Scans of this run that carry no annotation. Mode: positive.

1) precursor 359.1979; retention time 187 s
121.0647   17
145.0285   16
177.0546   100
177.0877   11
207.0992   5
314.1379   51

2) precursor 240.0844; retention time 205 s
87.0441   68
158.0811   31
172.0967   100
208.1330   3
240.0852   21

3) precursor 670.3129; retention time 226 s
121.0645   13
138.0922   3
201.0547   12
233.0604   2
237.0917   3
265.0853   15
292.0718   3
293.0799   20
297.1114   2
307.0957   51
323.0916   6
325.1067   100
351.0862   43
462.1908   55

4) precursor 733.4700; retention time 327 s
81.0699   10
86.0962   4
95.0855   4
115.0030   3
124.9996   6
134.9817   55
184.0732   100
185.0768   11
266.8563   3
453.2378   5
599.5028   10
621.4853   78
648.9429   3
733.4747   21

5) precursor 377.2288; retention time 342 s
100.0754   13
156.1384   100

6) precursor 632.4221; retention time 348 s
107.0852   4
165.0909   4
193.0855   16
211.0965   100
266.1395   2
271.1177   7
293.1737   2
632.4135   24

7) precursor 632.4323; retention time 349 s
107.0853   3
121.1010   2
165.0914   3
193.0856   12
211.0965   100
248.1273   6
271.1175   8
293.1716   3

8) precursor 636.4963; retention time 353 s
85.0284   3
87.0440   15
205.1699   9
216.1731   3
219.1474   8
244.1696   9
251.1405   2
262.1793   17
271.1800   4
289.1903   53
290.1744   11
317.1478   3
317.1854   62
335.1960   100

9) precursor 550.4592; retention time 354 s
120.1142   12
219.1851   100
236.1644   24
263.1761   90
264.1588   15
291.1700   18
298.3461   15
309.1819   54
424.4866   13

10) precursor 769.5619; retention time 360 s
195.0033   19
242.1536   23
243.1374   8
244.1687   5
260.1646   23
261.1479   9
270.1489   24
288.1587   47
298.1447   4
306.1690   32
316.1538   23
334.1642   100
352.1758   84
408.2382   34

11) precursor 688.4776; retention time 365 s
91.9265   3
196.2207   3
216.1390   3
244.1328   4
251.0898   3
252.0933   4
253.1055   8
262.1434   4
308.1497   4
516.3314   11
576.3570   3
628.4531   18
688.4755   100

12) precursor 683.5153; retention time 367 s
216.1385   13
234.1485   12
244.1329   7
262.1431   23
280.1540   5
290.1379   7
308.1483   100
335.2195   4
347.2206   19
364.2112   6
519.3671   17
539.5120   4
593.8640   4
613.0426   4

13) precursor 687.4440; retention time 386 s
80.9360   4
91.9261   7
166.0826   5
235.1306   9
245.1565   5
249.1468   19
461.2874   18
632.4167   5
687.4443   100

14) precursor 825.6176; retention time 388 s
156.9653   3
242.1536   24
243.1372   5
260.1644   16
261.1483   4
270.1483   21
288.1587   28
306.1689   29
316.1535   12
334.1641   75
334.2014   4
352.1754   100
608.6208   3
767.2449   4

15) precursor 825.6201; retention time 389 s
91.9244   3
91.9296   4
226.1235   3
242.1534   17
243.1389   6
260.1658   7
270.1493   17
288.1592   27
289.1437   4
306.1693   17
316.1535   18
334.1647   68
352.1755   100
367.7619   3

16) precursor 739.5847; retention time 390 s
91.9268   3
168.1013   2
216.1389   13
218.1553   2
234.1485   16
244.1330   21
262.1433   13
272.1268   4
280.1531   8
290.1390   27
308.1486   100
447.3473   2

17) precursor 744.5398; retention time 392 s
216.1389   5
244.1325   12
253.1066   5
262.1443   4
308.1462   11
397.3833   24
446.2802   3
460.2664   11
572.3885   14
632.4062   3
655.6090   3
684.5151   16
731.3549   3
744.5361   100

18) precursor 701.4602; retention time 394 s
249.1458   41
475.3025   18
701.4595   100

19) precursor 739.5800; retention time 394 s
91.9275   2
174.1276   6
189.1275   3
216.1384   15
218.1536   6
234.1490   13
244.1332   22
262.1435   26
272.1280   5
280.1537   12
290.1382   18
308.1485   100
326.1598   15
447.3430   2

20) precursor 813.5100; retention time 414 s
77.9834   7
80.0403   7
91.9257   24
91.9309   7
418.6650   6
533.2704   13
557.2686   23
813.5086   100

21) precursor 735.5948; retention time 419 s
90.9769   7
233.1280   7
251.1392   8
264.9351   8
279.1334   64
279.8820   7
297.1445   13
391.2585   100
409.2665   9
493.3994   9
521.3931   37
623.4885   10
650.8943   7
735.5895   33

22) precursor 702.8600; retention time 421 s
90.9766   39
91.9266   4
94.9991   2
148.9491   3
158.9640   39
226.9519   100
271.8889   3
293.6800   3
362.9261   19
573.4858   3

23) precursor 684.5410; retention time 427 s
91.9267   4
125.0231   4
149.0597   63
167.0697   3
177.0544   17
193.0493   10
195.0653   5
221.0446   38
239.0550   100
257.0659   16
295.1171   16
313.1284   12
447.3456   5
505.5545   3

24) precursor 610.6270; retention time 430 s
182.0207   4
270.9800   4
281.2936   34
282.2785   100
299.3045   34
309.3257   34
310.3099   87
327.3394   28
565.5670   55

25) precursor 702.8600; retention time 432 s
76.0043   3
90.9767   39
125.0097   3
158.9642   46
226.9515   100
294.9373   5
362.9259   15

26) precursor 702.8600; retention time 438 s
90.9767   42
91.9261   2
108.0976   2
152.9958   2
158.9641   52
226.9515   100
226.9744   3
294.9371   4
362.9261   17
430.9164   4

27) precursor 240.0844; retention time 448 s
86.0600   5
87.0441   69
158.0813   32
172.0969   100
240.0836   12

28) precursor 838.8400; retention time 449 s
90.9768   14
106.8537   6
158.9644   36
162.9375   7
226.9518   100
350.7595   5
362.9281   38
430.9142   14
556.5883   6
609.0473   6

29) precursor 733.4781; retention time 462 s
81.0699   7
86.0963   3
91.9273   5
95.0857   5
109.1021   3
134.9818   77
184.0737   43
185.0771   3
195.8903   3
226.9519   6
453.2368   4
480.9536   4
599.5012   15
621.4860   100

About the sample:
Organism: Zea mays
MS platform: Q-Exactive
Preparation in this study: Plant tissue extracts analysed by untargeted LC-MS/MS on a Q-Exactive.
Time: time point T1
Treatment: uninoculated control
Material: root
Data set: Corn Time Laps II
Repository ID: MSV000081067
